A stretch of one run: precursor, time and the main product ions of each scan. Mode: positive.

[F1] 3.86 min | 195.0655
mass;I(rel)
69.005;22
70.026;38
70.918;12
72.898;12
81.007;17
83.024;111
93.009;31
95.026;20
98.026;20
109.007;46
110.039;371
111.023;17
111.044;12
123.012;179
124.082;23
132.929;24
138.038;999
139.040;51
142.926;15
150.941;25
154.047;29
195.065;282

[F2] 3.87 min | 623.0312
mass;I(rel)
125.962;42
269.921;47
287.933;37
289.929;80
290.913;52
291.924;36
329.946;52
331.942;116
351.950;103
353.946;37
393.962;228
395.959;41
413.968;138
415.964;133
455.981;169
457.978;58
475.989;224
477.985;369
540.003;999
541.004;90
558.015;328
623.031;866

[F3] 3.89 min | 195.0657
mass;I(rel)
69.005;18
70.025;38
72.899;13
81.007;17
83.023;106
93.009;28
95.025;11
98.026;15
109.007;44
110.039;310
111.024;22
111.044;17
123.012;199
124.080;20
132.930;29
138.038;999
139.040;56
142.926;10
150.941;18
154.047;34
169.108;11
195.065;258

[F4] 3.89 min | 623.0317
mass;I(rel)
269.922;44
287.934;43
289.929;80
290.914;46
291.924;39
329.947;41
331.942;125
333.938;42
351.949;102
353.944;50
373.955;47
393.963;209
413.970;141
415.965;139
455.982;201
457.979;55
475.989;208
477.985;368
540.003;999
541.006;92
558.015;324
623.032;840

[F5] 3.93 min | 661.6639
mass;I(rel)
70.025;112
86.059;265
110.039;106
120.050;458
129.073;300
147.049;169
183.124;122
211.123;103
226.101;151
227.085;119
244.112;999
245.111;192
269.093;213
296.154;117
324.142;102
341.172;890
342.177;206
471.244;95
485.235;98
485.738;122
534.266;117
623.818;117

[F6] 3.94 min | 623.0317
mass;I(rel)
125.961;46
269.921;51
287.934;42
289.930;89
290.913;50
291.924;43
311.935;41
331.942;133
351.950;101
353.945;50
373.956;54
393.963;237
413.970;150
415.964;130
455.981;182
457.977;62
475.988;242
477.985;386
540.003;999
541.006;71
558.015;339
623.032;776

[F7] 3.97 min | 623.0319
mass;I(rel)
269.923;46
287.933;51
289.928;68
290.913;52
291.925;50
309.938;43
329.947;45
331.942;140
333.938;44
351.949;99
353.944;52
393.962;263
413.969;165
415.965;143
455.982;226
457.978;72
475.989;246
477.985;400
540.003;999
541.007;104
558.014;357
623.032;795

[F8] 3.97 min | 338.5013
mass;I(rel)
70.026;302
84.044;218
98.942;64
110.039;999
111.042;104
120.049;131
129.072;322
130.058;165
147.085;173
155.067;81
156.050;117
167.095;58
217.113;167
226.105;61
226.133;92
231.107;92
240.112;76
244.147;466
245.153;78
266.143;120
292.974;103
313.177;76

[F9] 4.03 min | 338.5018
mass;I(rel)
70.026;221
84.043;178
110.039;999
111.041;156
120.050;118
129.072;164
130.056;160
130.971;67
139.092;69
147.086;157
155.065;112
217.110;83
226.109;67
226.135;92
231.106;144
235.101;85
240.110;64
244.148;351
249.120;71
266.146;100
292.971;63
313.175;80

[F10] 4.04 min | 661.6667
mass;I(rel)
84.045;78
110.038;142
120.050;191
129.072;143
147.049;132
244.111;615
245.110;121
269.092;149
278.136;172
296.148;81
339.191;74
341.170;999
342.170;255
363.171;81
380.166;107
395.223;75
397.152;89
485.234;121
526.272;91
573.313;161
623.802;104
624.806;81

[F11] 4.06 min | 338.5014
mass;I(rel)
70.026;319
84.045;212
110.039;999
111.044;104
120.051;190
129.072;293
130.056;200
136.048;78
147.086;344
155.066;119
183.124;69
184.087;77
217.113;178
221.119;63
226.136;131
231.105;128
240.112;65
244.148;441
248.132;97
249.120;77
266.146;156
292.972;150

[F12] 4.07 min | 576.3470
mass;I(rel)
70.027;149
84.043;155
86.063;153
110.039;688
129.074;135
136.046;196
138.036;104
178.108;139
183.126;668
184.127;111
195.065;103
195.091;105
211.124;803
212.126;114
223.135;999
224.141;166
229.136;204
235.105;126
251.133;799
252.133;150
326.194;311
576.353;142

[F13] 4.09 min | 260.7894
mass;I(rel)
70.026;205
83.023;110
93.010;78
95.024;62
98.940;901
110.038;999
112.055;120
116.955;319
120.049;147
130.971;537
134.966;149
148.985;284
156.052;267
162.079;62
166.997;206
176.982;125
194.996;97
207.104;96
223.031;66
235.100;254
249.136;78
253.116;74

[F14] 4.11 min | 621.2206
mass;I(rel)
289.930;12
322.093;999
323.096;222
324.099;23
331.942;20
351.951;13
393.962;40
413.971;24
415.965;22
455.982;33
475.989;36
477.985;67
540.003;170
541.006;18
558.015;53

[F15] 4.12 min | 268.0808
mass;I(rel)
70.025;11
84.043;12
110.039;12
129.039;12
130.972;13
148.986;14
156.054;44
157.061;15
168.054;37
181.067;11
182.076;11
183.079;12
184.089;985
185.092;139
196.089;28
212.086;685
213.090;64
240.085;16
268.081;999

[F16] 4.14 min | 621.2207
mass;I(rel)
125.962;13
269.923;14
289.929;21
322.093;999
323.096;205
324.098;28
331.942;36
351.949;34
353.944;17
373.956;15
393.962;82
395.958;16
413.969;45
415.965;43
455.982;57
457.980;18
475.988;65
477.984;126
478.983;15
540.003;332
541.005;40
558.014;97

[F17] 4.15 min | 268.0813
mass;I(rel)
110.038;29
120.049;22
130.972;26
143.041;11
148.985;15
154.044;11
155.058;22
156.054;35
184.089;984
185.092;113
186.097;12
196.094;22
212.087;647
213.090;93
214.093;16
240.087;25
268.081;999

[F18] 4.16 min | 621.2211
mass;I(rel)
289.930;40
290.912;24
322.093;999
323.096;212
324.100;28
329.947;24
331.942;69
351.951;53
353.945;26
373.956;25
393.962;138
413.970;80
415.965;71
455.982;105
457.978;38
475.988;102
477.984;194
478.983;31
540.003;557
541.006;61
558.014;177
559.015;24

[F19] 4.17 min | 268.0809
mass;I(rel)
70.026;98
84.044;41
98.945;37
110.038;123
111.044;28
129.072;34
130.975;39
148.986;45
156.056;90
176.093;30
184.090;998
185.092;75
196.091;37
211.100;30
212.086;656
213.089;133
268.080;999

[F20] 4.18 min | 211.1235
mass;I(rel)
70.026;325
83.022;110
86.061;169
93.009;166
98.026;397
110.039;999
114.059;248
132.930;94
137.043;92
138.099;351
140.119;77
150.039;62
152.043;72
153.038;135
154.048;310
155.054;75
156.049;79
162.077;109
183.125;190
184.088;444
185.091;58
211.124;381

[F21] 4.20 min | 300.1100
mass;I(rel)
70.027;15
84.045;35
98.940;46
110.039;126
111.058;14
120.052;21
129.071;18
134.967;25
172.919;18
176.058;15
176.097;14
184.091;98
212.086;142
213.091;22
268.081;999
269.084;127
270.085;19
286.094;75

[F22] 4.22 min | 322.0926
mass;I(rel)
70.026;68
84.008;73
84.046;88
104.960;58
110.038;369
111.041;124
112.961;49
120.051;75
129.071;50
130.973;49
148.989;60
166.998;56
176.092;67
178.110;77
183.126;58
211.130;47
231.107;286
236.108;60
249.119;60
322.093;999

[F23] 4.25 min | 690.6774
mass;I(rel)
70.026;197
110.038;162
120.049;223
195.092;135
217.062;197
226.099;210
234.090;217
269.091;181
278.134;164
314.122;144
323.164;243
331.151;350
380.164;154
395.223;168
397.155;198
428.206;999
429.208;229
485.232;259
624.308;157
673.344;269
682.349;176
682.854;154

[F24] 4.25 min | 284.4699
mass;I(rel)
70.026;174
93.010;76
110.039;999
111.042;73
117.038;184
129.039;56
130.971;86
138.037;59
141.045;56
143.057;222
144.062;82
155.059;72
156.050;350
162.077;68
169.075;67
197.108;92
207.103;90
211.099;350
217.086;72
228.125;107
235.101;226
266.107;86

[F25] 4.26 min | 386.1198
mass;I(rel)
70.027;115
106.031;75
108.011;144
110.039;451
126.032;54
129.071;93
130.972;156
148.983;65
155.984;70
157.024;109
202.078;66
215.071;100
229.090;999
230.095;678
231.104;505
232.107;89
235.097;114
249.083;60
259.118;72
293.058;111
320.141;107
386.120;500

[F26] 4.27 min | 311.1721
mass;I(rel)
70.026;28
84.045;26
98.941;44
110.040;77
111.011;155
120.051;27
125.031;62
148.987;37
153.027;162
154.031;24
155.064;24
156.050;22
163.087;43
167.078;22
181.023;30
181.098;56
191.085;130
192.090;21
193.068;25
209.096;999
210.099;64
237.093;132

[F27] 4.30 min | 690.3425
mass;I(rel)
70.026;219
120.050;310
195.092;122
216.078;154
226.099;194
229.134;129
269.091;143
278.134;151
296.146;128
314.121;140
323.162;179
331.152;373
332.153;124
380.160;151
395.223;140
397.159;175
428.206;999
429.216;277
485.230;205
526.272;138
673.345;167
682.854;149

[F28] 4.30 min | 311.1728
mass;I(rel)
70.026;69
83.013;41
98.942;115
108.996;70
110.038;112
111.011;120
116.955;41
125.029;53
130.971;86
135.015;113
136.052;39
153.028;226
156.047;72
181.028;73
181.100;116
191.084;211
192.089;66
209.097;999
210.101;131
211.122;39
231.105;41
237.091;157

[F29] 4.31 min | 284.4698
mass;I(rel)
70.026;285
110.039;999
112.054;149
116.042;103
130.971;176
136.058;90
143.057;326
148.983;117
156.049;490
157.079;114
169.075;123
178.111;140
185.082;91
197.109;98
207.103;139
211.098;284
212.099;132
228.128;118
231.107;116
235.101;185
236.103;90
253.115;129

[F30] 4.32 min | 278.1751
mass;I(rel)
91.019;557
98.941;149
105.036;657
110.039;145
115.021;174
116.954;134
117.038;768
129.040;222
155.059;450
178.054;408
179.061;425
191.063;999
192.066;149
203.064;493
204.070;236
205.080;615
206.082;117
217.083;122
218.088;525
233.112;428
234.122;135
278.175;201

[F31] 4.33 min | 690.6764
mass;I(rel)
120.049;330
195.092;253
212.116;174
217.062;241
226.098;322
234.088;117
244.113;125
269.089;158
278.132;140
296.149;217
323.158;294
331.150;512
395.221;117
397.158;124
428.208;999
429.211;276
485.232;166
526.267;182
573.315;113
673.340;175
682.346;115
682.859;136

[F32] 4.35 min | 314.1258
mass;I(rel)
184.089;56
185.092;12
212.087;119
213.090;18
268.081;999
269.084;152
270.087;20
286.093;49

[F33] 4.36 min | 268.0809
mass;I(rel)
156.054;39
168.057;13
183.081;9
184.089;849
185.093;114
196.090;30
212.086;637
213.090;71
240.083;23
268.081;999

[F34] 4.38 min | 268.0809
mass;I(rel)
156.055;48
168.056;15
184.089;999
185.092;135
186.096;10
196.090;33
212.087;653
213.090;78
240.084;24
268.081;969

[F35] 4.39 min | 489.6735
mass;I(rel)
268.081;165
269.085;30
286.093;11
305.068;31
314.073;167
316.073;15
319.085;93
320.088;12
328.090;390
329.092;44
333.101;363
333.297;11
334.101;55
336.109;19
342.106;999
343.109;126
344.104;22
354.116;14
360.066;11
370.086;12
388.098;36
489.673;89

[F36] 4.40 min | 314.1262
mass;I(rel)
184.089;77
185.093;13
212.087;145
213.090;23
240.084;11
268.081;999
269.085;162
270.087;21
286.093;44

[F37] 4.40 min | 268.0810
mass;I(rel)
156.054;40
168.056;14
183.081;11
184.089;954
185.092;124
196.090;28
212.087;631
213.090;81
240.084;21
268.081;999

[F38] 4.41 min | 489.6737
mass;I(rel)
268.081;156
269.085;25
305.069;29
314.074;144
315.077;16
316.071;16
319.085;86
328.090;371
329.093;47
333.101;352
334.101;47
335.095;12
336.108;26
342.106;999
343.109;122
344.104;27
354.116;13
370.087;16
378.077;11
388.098;40
389.103;13
489.673;94

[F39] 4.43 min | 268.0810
mass;I(rel)
156.054;49
168.056;17
183.080;12
184.089;999
185.093;132
186.096;10
196.090;26
212.087;669
213.090;83
240.084;18
268.081;968

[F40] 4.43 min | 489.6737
mass;I(rel)
268.081;155
269.085;30
276.075;12
294.087;10
305.068;34
314.073;145
315.076;17
316.074;15
319.085;98
328.090;369
329.092;47
333.101;324
333.297;12
334.099;41
336.110;32
342.106;999
343.109;124
344.105;21
354.118;14
378.077;10
388.099;37
489.673;74

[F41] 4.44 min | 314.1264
mass;I(rel)
184.089;82
185.093;13
212.087;152
213.090;26
240.084;11
268.081;999
269.085;154
270.087;18
286.093;48

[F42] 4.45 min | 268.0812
mass;I(rel)
129.041;12
130.972;11
156.054;55
168.056;23
169.064;10
182.074;13
184.089;999
185.093;122
186.095;12
196.090;45
212.087;640
213.090;71
214.094;13
240.083;26
268.081;858

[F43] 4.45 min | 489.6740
mass;I(rel)
70.025;87
116.039;82
120.050;61
129.073;133
136.047;109
229.135;139
268.082;256
269.084;103
314.074;165
319.087;83
328.090;394
329.092;82
333.100;301
334.099;63
336.109;576
337.113;105
342.105;999
343.107;104
344.102;69
390.092;67
430.113;77
489.679;76

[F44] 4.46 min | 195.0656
mass;I(rel)
69.005;15
70.026;27
81.008;21
82.015;12
83.024;82
98.026;32
109.006;43
110.039;339
111.023;12
111.042;17
123.012;182
124.084;12
132.928;20
138.038;999
139.040;47
142.926;11
150.941;24
154.047;26
184.088;37
195.065;280

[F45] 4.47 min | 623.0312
mass;I(rel)
269.921;51
287.932;42
289.928;74
290.913;46
291.924;42
329.946;43
331.943;120
351.950;94
353.945;48
391.968;39
393.962;219
395.957;43
413.970;145
415.965;154
455.981;224
457.978;69
475.989;243
477.985;384
540.003;999
541.007;98
558.014;308
623.031;788

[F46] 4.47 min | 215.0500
mass;I(rel)
93.008;181
95.026;160
98.943;136
110.039;999
111.043;170
112.054;186
114.916;168
130.971;402
131.924;190
132.931;240
140.116;160
142.926;152
148.986;137
150.942;585
156.054;209
162.065;302
170.071;221
184.088;388
187.097;164
211.094;145
212.088;471
213.085;149

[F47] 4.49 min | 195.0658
mass;I(rel)
70.026;25
81.008;19
82.013;12
83.024;85
93.011;10
98.026;16
109.006;45
110.039;292
111.025;12
123.012;183
124.082;13
132.928;20
138.038;999
139.041;33
150.942;20
154.046;41
195.066;226

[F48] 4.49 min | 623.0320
mass;I(rel)
125.962;48
269.921;39
287.933;41
289.929;74
290.914;50
291.923;42
331.941;122
333.939;41
351.949;81
353.944;44
393.963;219
395.959;48
413.970;150
415.964;143
455.982;185
457.978;61
475.989;229
477.985;381
540.004;999
541.006;83
558.014;299
623.031;791

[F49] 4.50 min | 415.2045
mass;I(rel)
70.025;27
83.011;15
84.046;18
84.992;14
91.019;39
93.035;12
103.019;13
104.027;14
107.052;82
110.038;38
115.024;14
117.038;27
119.054;999
120.057;103
129.072;15
133.036;21
135.052;140
136.053;13
148.984;13
316.075;15
336.109;90
337.116;23

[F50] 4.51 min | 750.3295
mass;I(rel)
129.074;11
336.109;999
337.113;202
338.117;27
354.128;12
437.187;235
438.193;61
439.193;13

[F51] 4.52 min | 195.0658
mass;I(rel)
69.003;11
70.025;35
72.899;10
81.008;18
83.023;90
95.014;46
98.025;29
109.008;48
110.039;352
111.023;18
120.998;64
123.013;177
124.081;26
132.930;27
138.038;999
139.011;12
139.040;41
150.942;24
153.039;10
154.047;36
167.043;11
195.065;283

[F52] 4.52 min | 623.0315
mass;I(rel)
269.922;43
287.933;55
289.930;73
290.913;47
291.924;41
309.938;40
331.942;127
333.938;41
351.949;86
353.946;52
373.956;41
393.962;272
413.970;133
415.964;146
455.982;191
457.978;55
475.988;231
477.985;375
540.003;999
541.006;98
558.014;309
623.031;775

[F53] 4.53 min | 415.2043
mass;I(rel)
83.026;20
84.045;31
91.019;32
104.959;22
105.035;24
107.053;174
108.057;20
110.039;67
116.039;35
119.054;999
120.057;65
129.074;56
130.037;21
130.971;25
133.038;31
135.051;112
136.055;25
195.066;22
334.087;64
336.112;88

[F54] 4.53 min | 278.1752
mass;I(rel)
84.044;139
91.018;460
98.941;131
105.037;418
110.038;107
115.023;169
117.038;445
129.040;171
141.042;103
153.043;109
155.058;268
178.053;408
179.060;293
191.063;999
192.070;256
193.076;195
203.063;360
204.069;302
205.078;398
218.089;684
233.114;578
278.175;369

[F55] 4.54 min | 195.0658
mass;I(rel)
69.005;33
70.026;25
72.899;16
82.015;12
83.024;91
95.014;43
98.025;34
109.007;34
110.039;289
111.021;11
120.996;49
123.012;215
132.929;26
138.038;999
139.040;72
149.031;12
150.942;25
154.046;30
167.045;10
195.065;266

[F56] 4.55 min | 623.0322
mass;I(rel)
269.922;45
287.932;41
289.929;69
290.912;55
291.926;41
329.945;42
331.942;117
351.949;91
353.943;50
373.955;58
393.962;230
413.971;151
415.965;147
455.982;208
457.978;75
475.988;248
477.984;397
478.982;39
540.003;999
541.006;90
558.014;312
623.032;794

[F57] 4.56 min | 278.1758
mass;I(rel)
84.045;141
91.019;270
98.941;123
105.036;379
110.037;174
117.038;620
129.040;198
155.058;298
178.052;221
179.062;424
190.055;155
191.065;999
192.070;166
193.075;121
203.066;252
204.070;327
205.081;482
218.088;607
219.093;218
233.116;600
234.115;175
278.174;252

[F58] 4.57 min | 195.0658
mass;I(rel)
70.026;20
72.898;12
83.023;66
95.014;13
98.027;27
109.006;64
110.039;273
111.025;16
120.998;40
123.012;159
124.015;12
124.082;12
132.929;18
138.038;999
139.041;46
150.942;16
154.048;30
169.108;12
195.066;222

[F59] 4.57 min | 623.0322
mass;I(rel)
269.921;54
287.933;45
289.930;82
290.915;41
291.925;48
329.948;47
331.942;131
333.936;44
351.949;111
353.945;48
393.962;228
395.959;44
413.970;156
415.965;142
455.982;203
457.978;62
475.989;252
477.984;363
540.003;999
541.006;88
558.015;308
623.032;794

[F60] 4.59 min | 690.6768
mass;I(rel)
120.050;321
212.119;161
226.102;241
234.093;189
269.091;181
278.135;153
298.161;126
323.159;277
331.148;279
336.112;137
380.664;151
395.222;211
397.162;190
428.207;999
429.207;362
533.758;149
573.317;167
623.807;139
673.339;137
673.847;211
682.352;163
682.856;176

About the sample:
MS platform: impact HD
Preparation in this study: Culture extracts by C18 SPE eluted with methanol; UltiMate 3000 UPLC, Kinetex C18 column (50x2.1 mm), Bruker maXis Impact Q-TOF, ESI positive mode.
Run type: pooled QC
Project: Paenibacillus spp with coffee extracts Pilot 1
